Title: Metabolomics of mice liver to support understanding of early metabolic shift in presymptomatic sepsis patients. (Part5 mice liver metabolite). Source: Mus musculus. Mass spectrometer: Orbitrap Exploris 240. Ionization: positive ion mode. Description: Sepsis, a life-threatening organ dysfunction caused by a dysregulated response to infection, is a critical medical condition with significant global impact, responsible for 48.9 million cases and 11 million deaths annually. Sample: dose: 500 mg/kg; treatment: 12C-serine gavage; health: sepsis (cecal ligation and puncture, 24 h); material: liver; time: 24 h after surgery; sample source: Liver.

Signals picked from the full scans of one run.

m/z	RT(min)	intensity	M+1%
117.091	7.22	2.9e5	-
207.159	7.22	2.5e5	-
809.113	7.22	2.2e5	136
211.133	7.22	1.9e5	-
207.099	7.22	1.8e5	-
673.370	7.23	8.4e5	104
817.134	7.23	7.3e5	125
74.096	7.23	5.8e5	-
830.252	7.23	4.9e5	-
167.107	7.23	4.1e5	-
101.060	7.23	3.1e5	-
195.099	7.23	2.3e5	-
810.416	7.23	2.0e5	-
141.091	7.23	2.0e5	-
155.047	7.24	1.5e6	-
710.270	7.24	1.4e6	-
103.039	7.24	1.2e6	-
827.645	7.24	1.2e6	-
177.112	7.24	1.1e6	-
199.094	7.24	1.1e6	-
709.554	7.24	1.1e6	-
746.710	7.24	1.1e6	-
870.994	7.24	9.0e5	-
710.413	7.24	7.7e5	-
839.819	7.24	7.2e5	-
871.328	7.24	7.0e5	-
741.841	7.24	6.3e5	-
839.649	7.24	5.6e5	84
720.130	7.24	5.3e5	-
747.139	7.24	5.0e5	-
741.983	7.24	5.0e5	-
836.966	7.24	4.7e5	-
825.465	7.24	4.6e5	-
719.846	7.24	4.2e5	-
836.795	7.24	3.3e5	-
84.960	7.24	2.7e5	-
187.126	7.24	1.5e5	-
711.699	7.26	1.4e6	-
712.129	7.26	1.1e6	-
712.272	7.26	9.7e5	-
746.996	7.26	9.1e5	-
861.488	7.26	8.0e5	-
746.853	7.26	7.6e5	-
711.556	7.26	6.2e5	-
689.394	7.26	6.2e5	-
870.828	7.26	5.2e5	167
721.990	7.26	4.8e5	-
841.987	7.26	4.8e5	-
686.392	7.26	4.2e5	-
649.236	7.26	4.2e5	-
818.643	7.26	4.1e5	-
649.111	7.26	4.0e5	-
831.641	7.26	3.6e5	-
236.907	7.26	1.6e5	-
304.894	7.26	1.5e5	-
181.071	7.27	7.8e5	-
829.981	7.27	7.7e5	-
842.155	7.27	6.4e5	-
689.595	7.27	5.0e5	-
861.740	7.27	5.0e5	-
392.255	7.27	4.5e5	-
712.415	7.27	3.9e5	-
861.991	7.27	3.4e5	-
371.241	7.27	1.5e5	-
179.107	7.28	1.1e6	-
88.021	7.28	8.4e5	-
151.112	7.28	7.1e5	-
163.060	7.28	6.8e5	-
133.101	7.28	5.8e5	-
843.985	7.28	3.9e5	-
183.102	7.28	3.8e5	-
747.429	7.28	3.7e5	-
93.070	7.28	3.6e5	-
798.766	7.28	3.5e5	-
225.043	7.29	1.3e6	-
203.128	7.29	7.3e5	-
189.112	7.29	7.1e5	-
171.102	7.29	5.4e5	-
123.117	7.29	3.9e5	-
798.932	7.30	5.6e5	-
88.076	7.31	4.3e5	-
101.096	7.32	1.3e6	-
155.107	7.32	9.3e5	-
185.115	7.32	6.1e5	-
173.117	7.32	4.0e5	-
109.101	7.32	3.7e5	-
783.634	7.36	1.1e6	-
783.766	7.36	9.9e5	-
827.451	7.36	6.7e5	-
903.880	7.37	9.3e5	-
783.499	7.37	8.8e5	-
761.015	7.37	8.6e5	-
839.251	7.37	7.2e5	-
783.229	7.37	7.1e5	-
839.531	7.38	1.4e6	-
734.719	7.38	1.3e6	-
839.462	7.38	1.3e6	-
839.394	7.38	1.2e6	-
783.703	7.38	8.9e5	-
734.530	7.38	7.8e5	-
